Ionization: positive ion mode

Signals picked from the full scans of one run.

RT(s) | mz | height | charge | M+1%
637 | 159.969 | 2.6e5 | - | -
637 | 139.963 | 2.0e5 | - | -
637 | 157.083 | 2.0e5 | - | -
637 | 121.122 | 1.7e5 | - | -
637 | 113.060 | 1.5e5 | - | -
640 | 270.022 | 7.4e5 | - | -
640 | 202.016 | 6.8e5 | - | -
640 | 186.981 | 6.6e5 | - | -
640 | 110.020 | 5.7e5 | - | -
640 | 200.000 | 5.3e5 | - | -
640 | 160.990 | 4.9e5 | - | -
640 | 186.058 | 4.4e5 | - | -
640 | 253.954 | 4.3e5 | - | -
640 | 189.097 | 4.1e5 | - | -
640 | 109.013 | 3.1e5 | - | -
640 | 143.959 | 3.0e5 | - | -
640 | 234.018 | 2.5e5 | - | -
640 | 156.011 | 2.5e5 | - | -
640 | 175.018 | 2.5e5 | - | -
640 | 193.052 | 2.3e5 | - | -
640 | 323.962 | 1.9e5 | - | -
640 | 307.190 | 1.8e5 | - | -
640 | 271.965 | 1.6e5 | - | -
640 | 135.101 | 1.5e5 | - | -
640 | 145.035 | 1.3e5 | - | -
643 | 569.182 | 6.9e5 | - | -
643 | 177.992 | 5.2e5 | - | -
646 | 298.017 | 5.3e5 | - | -
646 | 171.099 | 2.4e5 | - | -
650 | 759.267 | 7.2e5 | 1 | 51
650 | 448.350 | 4.9e5 | - | -
650 | 170.032 | 4.2e5 | - | -
650 | 149.519 | 2.4e5 | - | -
650 | 126.998 | 1.6e5 | - | -
650 | 140.996 | 1.5e5 | - | -
653 | 188.067 | 2.6e5 | - | -
653 | 293.175 | 2.5e5 | - | -
653 | 243.107 | 1.5e5 | - | -
656 | 156.990 | 2.8e5 | - | -
656 | 175.977 | 1.9e5 | - | -
659 | 270.021 | 6.1e5 | - | -
659 | 569.183 | 5.2e5 | - | -
659 | 275.164 | 3.6e5 | - | -
659 | 433.331 | 3.0e5 | - | -
659 | 143.959 | 2.7e5 | - | -
659 | 113.976 | 1.8e5 | - | -
662 | 187.081 | 7.1e5 | - | -
662 | 172.018 | 3.8e5 | - | -
662 | 160.990 | 3.0e5 | - | -
662 | 113.964 | 2.4e5 | - | -
662 | 155.003 | 1.7e5 | - | -
665 | 414.082 | 4.7e5 | - | -
665 | 154.990 | 2.3e5 | - | -
668 | 145.535 | 6.8e5 | - | -
668 | 202.016 | 6.8e5 | - | -
668 | 225.091 | 3.3e5 | - | -
668 | 236.168 | 3.0e5 | - | -
668 | 191.036 | 2.4e5 | - | -
668 | 312.068 | 2.4e5 | - | -
668 | 175.018 | 2.1e5 | - | -
668 | 169.045 | 2.0e5 | - | -
671 | 1492.405 | 1.7e5 | - | -
675 | 270.022 | 6.0e5 | - | -
675 | 216.028 | 3.8e5 | - | -
675 | 273.980 | 2.3e5 | - | -
675 | 214.090 | 1.8e5 | - | -
675 | 252.102 | 1.6e5 | - | -
675 | 193.052 | 1.6e5 | - | -
678 | 298.016 | 5.6e5 | - | -
678 | 205.016 | 4.6e5 | - | -
678 | 186.058 | 3.6e5 | - | -
678 | 203.086 | 2.8e5 | - | -
678 | 142.979 | 2.2e5 | - | -
678 | 155.995 | 1.3e5 | - | -
681 | 218.044 | 6.8e5 | - | -
681 | 217.107 | 3.0e5 | - | -
681 | 347.999 | 1.9e5 | - | -
681 | 1490.826 | 1.8e5 | - | -
684 | 219.019 | 5.9e5 | - | -
684 | 174.034 | 5.8e5 | - | -
684 | 158.974 | 5.0e5 | - | -
684 | 275.164 | 4.0e5 | - | -
684 | 203.081 | 2.6e5 | - | -
684 | 251.185 | 2.6e5 | - | -
684 | 145.954 | 2.3e5 | - | -
684 | 169.045 | 2.2e5 | - | -
684 | 157.083 | 1.9e5 | - | -
684 | 144.958 | 1.8e5 | - | -
684 | 116.049 | 1.4e5 | - | -
687 | 170.032 | 4.3e5 | - | -
687 | 241.202 | 4.2e5 | - | -
687 | 156.991 | 3.0e5 | - | -
687 | 241.201 | 2.6e5 | - | -
687 | 197.014 | 2.0e5 | - | -
687 | 241.884 | 2.0e5 | - | -
687 | 203.081 | 1.9e5 | - | -
687 | 100.510 | 1.6e5 | - | -
690 | 241.705 | 5.8e5 | - | -
690 | 273.167 | 5.4e5 | - | -
690 | 253.954 | 3.9e5 | - | -
690 | 143.959 | 2.6e5 | - | -
690 | 113.964 | 2.3e5 | - | -
690 | 139.988 | 1.8e5 | - | -
693 | 219.027 | 5.1e5 | - | -
693 | 203.000 | 4.2e5 | - | -
693 | 225.091 | 3.5e5 | - | -
693 | 419.087 | 2.9e5 | - | -
693 | 201.976 | 2.8e5 | - | -
693 | 179.062 | 2.1e5 | - | -
697 | 182.985 | 7.8e5 | - | -
697 | 174.034 | 4.0e5 | - | -
697 | 217.107 | 3.8e5 | - | -
697 | 168.051 | 2.0e5 | - | -
700 | 202.016 | 5.7e5 | - | -
700 | 130.979 | 3.3e5 | - | -
700 | 189.097 | 3.0e5 | - | -
700 | 253.954 | 3.0e5 | - | -
700 | 227.016 | 3.0e5 | - | -
700 | 275.164 | 2.9e5 | - | -
700 | 203.086 | 2.9e5 | - | -
700 | 296.070 | 2.5e5 | - | -
700 | 202.012 | 2.4e5 | - | -
700 | 171.099 | 2.0e5 | - | -
700 | 199.013 | 2.0e5 | - | -
703 | 318.196 | 5.6e5 | - | -
703 | 177.992 | 4.3e5 | - | -
703 | 186.058 | 4.0e5 | - | -
703 | 176.984 | 3.6e5 | - | -
703 | 197.014 | 2.6e5 | - | -
706 | 216.028 | 4.2e5 | - | -
706 | 170.032 | 3.4e5 | - | -
706 | 234.019 | 3.0e5 | - | -
706 | 154.990 | 2.4e5 | - | -
706 | 127.024 | 2.4e5 | - | -
709 | 159.969 | 3.5e5 | - | -
709 | 172.018 | 2.5e5 | - | -
709 | 150.041 | 2.2e5 | - | -
709 | 113.060 | 2.0e5 | - | -
712 | 160.990 | 3.7e5 | - | -
712 | 379.014 | 2.7e5 | - | -
712 | 156.011 | 2.6e5 | - | -
712 | 175.018 | 2.6e5 | - | -
712 | 203.081 | 2.6e5 | - | -
712 | 114.984 | 2.2e5 | - | -
712 | 337.975 | 2.1e5 | - | -
712 | 118.943 | 2.0e5 | - | -
712 | 191.036 | 1.6e5 | - | -
712 | 241.884 | 1.5e5 | - | -
715 | 236.034 | 7.9e5 | - | -
715 | 110.020 | 5.2e5 | - | -
715 | 298.016 | 4.4e5 | - | -
715 | 285.154 | 3.2e5 | - | -
715 | 227.016 | 3.0e5 | - | -
715 | 174.021 | 2.7e5 | - | -
715 | 156.990 | 2.6e5 | - | -
715 | 220.042 | 2.6e5 | - | -
715 | 219.018 | 2.2e5 | - | -
715 | 207.159 | 1.7e5 | - | -
719 | 300.145 | 3.5e5 | - | -
719 | 275.164 | 3.3e5 | - | -
719 | 173.026 | 1.6e5 | - | -
719 | 158.986 | 1.6e5 | - | -
722 | 187.082 | 6.6e5 | - | -
722 | 158.974 | 6.5e5 | - | -
722 | 225.091 | 2.5e5 | - | -
722 | 188.067 | 2.4e5 | - | -
722 | 219.031 | 2.3e5 | - | -
725 | 219.027 | 5.2e5 | - | -
725 | 170.033 | 4.8e5 | - | -
725 | 185.066 | 2.7e5 | - | -
725 | 139.988 | 2.5e5 | - | -
725 | 183.078 | 2.2e5 | - | -
725 | 100.636 | 1.9e5 | - | -
728 | 270.022 | 5.3e5 | - | -
728 | 113.964 | 3.1e5 | - | -
728 | 159.969 | 3.1e5 | - | -
728 | 155.003 | 1.8e5 | - | -
731 | 134.987 | 2.5e5 | - | -
731 | 140.996 | 2.0e5 | - | -
731 | 154.990 | 1.8e5 | - | -
737 | 177.053 | 4.4e5 | - | -
737 | 163.133 | 3.2e5 | - | -
741 | 420.319 | 6.5e5 | - | -
741 | 288.032 | 6.2e5 | - | -
741 | 300.145 | 5.3e5 | - | -
741 | 255.969 | 4.8e5 | - | -
741 | 177.054 | 3.3e5 | - | -
741 | 170.534 | 2.6e5 | - | -
741 | 155.003 | 1.5e5 | - | -
744 | 392.749 | 7.6e5 | - | -
744 | 149.519 | 3.7e5 | - | -
744 | 159.969 | 2.8e5 | - | -
744 | 163.133 | 2.7e5 | - | -
744 | 157.083 | 2.1e5 | - | -
744 | 130.979 | 2.0e5 | - | -
747 | 477.699 | 7.0e5 | - | -
750 | 296.071 | 4.5e5 | - | -
750 | 186.058 | 4.4e5 | - | -
750 | 219.080 | 3.9e5 | - | -
750 | 111.020 | 2.8e5 | - | -
750 | 154.990 | 2.6e5 | - | -
750 | 139.988 | 2.5e5 | - | -
750 | 189.097 | 2.1e5 | - | -
750 | 100.510 | 2.0e5 | - | -
750 | 262.050 | 2.0e5 | - | -
750 | 176.984 | 1.9e5 | - | -
750 | 158.986 | 1.5e5 | - | -
753 | 236.034 | 7.0e5 | - | -
753 | 187.082 | 5.2e5 | - | -
753 | 185.985 | 3.6e5 | - | -
753 | 200.001 | 3.2e5 | - | -
753 | 217.990 | 2.8e5 | - | -
756 | 229.141 | 6.7e5 | - | -
756 | 219.027 | 5.2e5 | - | -
756 | 110.020 | 4.0e5 | - | -
756 | 135.945 | 2.7e5 | - | -
759 | 219.019 | 6.6e5 | - | -
759 | 177.992 | 4.5e5 | - | -
759 | 160.990 | 4.1e5 | - | -
759 | 199.013 | 2.4e5 | - | -
759 | 157.083 | 2.1e5 | - | -
759 | 252.102 | 2.1e5 | - | -
759 | 100.510 | 1.9e5 | - | -
759 | 273.980 | 1.8e5 | - | -
759 | 167.530 | 1.4e5 | - | -
762 | 174.034 | 5.7e5 | - | -
762 | 205.016 | 3.9e5 | - | -
762 | 275.164 | 3.7e5 | - | -
762 | 211.092 | 2.2e5 | - | -
762 | 175.042 | 1.7e5 | - | -
766 | 158.524 | 2.7e5 | - | -
766 | 168.051 | 2.4e5 | - | -
766 | 139.988 | 2.0e5 | - | -
766 | 332.001 | 1.8e5 | - | -
769 | 381.667 | 6.3e5 | - | -
769 | 158.524 | 4.4e5 | - | -
769 | 113.964 | 3.4e5 | - | -
769 | 208.162 | 3.1e5 | - | -
769 | 176.984 | 2.5e5 | - | -
772 | 177.033 | 6.8e5 | - | -
772 | 145.534 | 6.3e5 | - | -
772 | 225.091 | 2.8e5 | - | -
772 | 203.085 | 2.6e5 | - | -
772 | 279.159 | 2.3e5 | - | -
772 | 169.045 | 1.7e5 | - | -
775 | 182.985 | 7.3e5 | - | -
775 | 145.954 | 2.2e5 | - | -
778 | 176.984 | 3.5e5 | - | -
778 | 241.204 | 2.4e5 | - | -
778 | 100.510 | 2.0e5 | - | -
778 | 1491.808 | 1.3e5 | - | -
781 | 288.032 | 6.4e5 | - | -
781 | 298.017 | 5.2e5 | - | -
781 | 110.020 | 4.0e5 | - | -
781 | 227.016 | 2.9e5 | - | -
781 | 114.984 | 2.1e5 | - | -
781 | 262.013 | 1.9e5 | - | -
781 | 1499.352 | 1.8e5 | - | -
784 | 205.016 | 5.4e5 | - | -
784 | 177.992 | 4.6e5 | - | -
784 | 261.078 | 3.4e5 | - | -
784 | 433.331 | 2.4e5 | - | -
784 | 157.083 | 1.6e5 | - | -
784 | 1494.998 | 1.5e5 | - | -
784 | 173.026 | 1.4e5 | - | -
784 | 1490.704 | 1.2e5 | 2 | 131
788 | 205.015 | 2.7e5 | - | -
788 | 118.943 | 2.3e5 | - | -
788 | 134.987 | 2.3e5 | - | -
788 | 127.024 | 2.1e5 | - | -
791 | 174.034 | 4.9e5 | - | -
791 | 156.991 | 2.9e5 | - | -
791 | 1497.565 | 2.2e5 | - | -
791 | 219.990 | 2.1e5 | - | -
791 | 1492.921 | 1.7e5 | - | -
791 | 1492.381 | 1.6e5 | - | -
791 | 1495.472 | 1.4e5 | - | -
791 | 1491.232 | 1.3e5 | - | -
794 | 217.990 | 6.7e5 | - | -
794 | 202.016 | 4.7e5 | - | -
794 | 200.000 | 4.2e5 | - | -
794 | 135.945 | 2.2e5 | - | -
794 | 238.449 | 1.8e5 | - | -
794 | 155.003 | 1.8e5 | - | -
797 | 202.077 | 7.2e5 | - | -
797 | 182.985 | 6.8e5 | - | -
797 | 170.033 | 6.5e5 | - | -
797 | 309.227 | 6.3e5 | - | -
797 | 187.082 | 5.1e5 | - | -
797 | 185.985 | 3.1e5 | - | -
797 | 185.066 | 2.4e5 | - | -
797 | 236.000 | 2.0e5 | - | -
797 | 253.065 | 2.0e5 | - | -
797 | 1491.945 | 1.7e5 | - | -
797 | 1495.546 | 1.6e5 | 1 | 103
797 | 160.985 | 1.4e5 | - | -
800 | 158.525 | 4.8e5 | - | -
800 | 203.000 | 3.6e5 | - | -
800 | 175.977 | 2.4e5 | - | -
800 | 358.050 | 2.3e5 | - | -
800 | 130.979 | 2.1e5 | - | -
800 | 171.099 | 2.0e5 | - | -
800 | 278.916 | 1.8e5 | - | -
800 | 1497.950 | 1.3e5 | - | -
803 | 332.001 | 3.6e5 | - | -
803 | 294.055 | 3.5e5 | - | -
803 | 149.519 | 3.2e5 | - | -
803 | 200.000 | 3.0e5 | - | -
803 | 285.154 | 2.8e5 | - | -
803 | 227.016 | 2.7e5 | - | -
803 | 202.010 | 2.3e5 | - | -
806 | 218.044 | 7.4e5 | - | -
806 | 182.985 | 6.5e5 | - | -
806 | 110.020 | 3.9e5 | - | -
806 | 143.959 | 3.6e5 | - | -
806 | 275.164 | 2.9e5 | - | -
806 | 203.085 | 2.5e5 | - | -
806 | 197.014 | 2.3e5 | - | -
806 | 175.018 | 2.2e5 | - | -
806 | 199.013 | 2.1e5 | - | -
806 | 277.040 | 1.7e5 | - | -
806 | 161.096 | 1.5e5 | - | -
810 | 456.282 | 7.8e5 | - | -
810 | 145.532 | 6.9e5 | - | -
810 | 1489.913 | 1.7e5 | - | -
813 | 134.987 | 2.8e5 | - | -
813 | 154.990 | 2.8e5 | - | -
813 | 145.954 | 2.5e5 | - | -
813 | 174.021 | 2.1e5 | - | -
813 | 201.976 | 1.8e5 | - | -
813 | 1498.169 | 1.7e5 | 2 | 91
816 | 288.032 | 7.0e5 | - | -
816 | 174.034 | 5.2e5 | - | -
816 | 185.985 | 3.0e5 | - | -
816 | 379.014 | 2.9e5 | - | -
816 | 175.041 | 1.7e5 | - | -
819 | 236.034 | 5.5e5 | - | -
819 | 158.974 | 4.5e5 | - | -
819 | 149.520 | 2.3e5 | - | -
819 | 135.945 | 2.1e5 | - | -
819 | 1489.886 | 1.7e5 | - | -
819 | 1488.927 | 1.7e5 | - | -
819 | 170.534 | 1.5e5 | - | -
819 | 1491.854 | 1.5e5 | - | -
822 | 219.019 | 5.8e5 | - | -
822 | 186.058 | 3.7e5 | - | -
822 | 156.991 | 2.9e5 | - | -
822 | 176.984 | 2.3e5 | - | -
822 | 330.080 | 2.0e5 | - | -
822 | 142.979 | 1.5e5 | - | -
822 | 219.031 | 1.4e5 | - | -
822 | 1499.400 | 1.4e5 | - | -
825 | 219.027 | 3.4e5 | - | -
825 | 234.018 | 2.7e5 | - | -
825 | 140.996 | 2.1e5 | - | -
825 | 135.102 | 1.9e5 | - | -
828 | 433.331 | 3.8e5 | - | -
828 | 113.060 | 2.7e5 | - | -
828 | 216.045 | 2.2e5 | - | -
828 | 111.020 | 2.0e5 | - | -
831 | 312.068 | 3.3e5 | - | -
831 | 188.067 | 2.7e5 | - | -
831 | 197.014 | 2.5e5 | - | -
831 | 130.979 | 2.3e5 | - | -
831 | 134.987 | 2.3e5 | - | -
831 | 177.054 | 1.9e5 | - | -
835 | 270.021 | 5.0e5 | - | -
835 | 203.081 | 2.6e5 | - | -
835 | 100.510 | 2.4e5 | - | -
835 | 155.003 | 2.0e5 | - | -
835 | 157.083 | 1.9e5 | - | -
835 | 121.020 | 1.7e5 | - | -
835 | 183.078 | 1.6e5 | - | -
838 | 236.034 | 5.3e5 | - | -
838 | 253.954 | 2.0e5 | - | -
838 | 175.977 | 1.9e5 | - | -
841 | 187.082 | 4.4e5 | - | -
841 | 186.981 | 4.4e5 | - | -
841 | 143.959 | 3.0e5 | - | -
841 | 150.041 | 2.8e5 | - | -
844 | 221.043 | 7.7e5 | - | -
844 | 158.525 | 5.1e5 | - | -
844 | 170.032 | 4.7e5 | - | -
844 | 219.027 | 4.0e5 | - | -
844 | 154.990 | 3.4e5 | - | -
844 | 159.026 | 2.4e5 | - | -
844 | 175.018 | 2.0e5 | - | -
844 | 157.083 | 1.7e5 | - | -
847 | 160.990 | 3.7e5 | - | -
847 | 205.016 | 3.3e5 | - | -
847 | 202.011 | 2.7e5 | - | -
847 | 200.000 | 2.4e5 | - | -
847 | 201.112 | 1.7e5 | - | -
847 | 289.180 | 1.6e5 | - | -
853 | 203.086 | 3.8e5 | - | -
853 | 229.097 | 2.1e5 | - | -
853 | 155.995 | 1.4e5 | - | -
857 | 218.044 | 6.2e5 | - | -
857 | 454.113 | 4.6e5 | - | -
857 | 216.028 | 2.6e5 | - | -
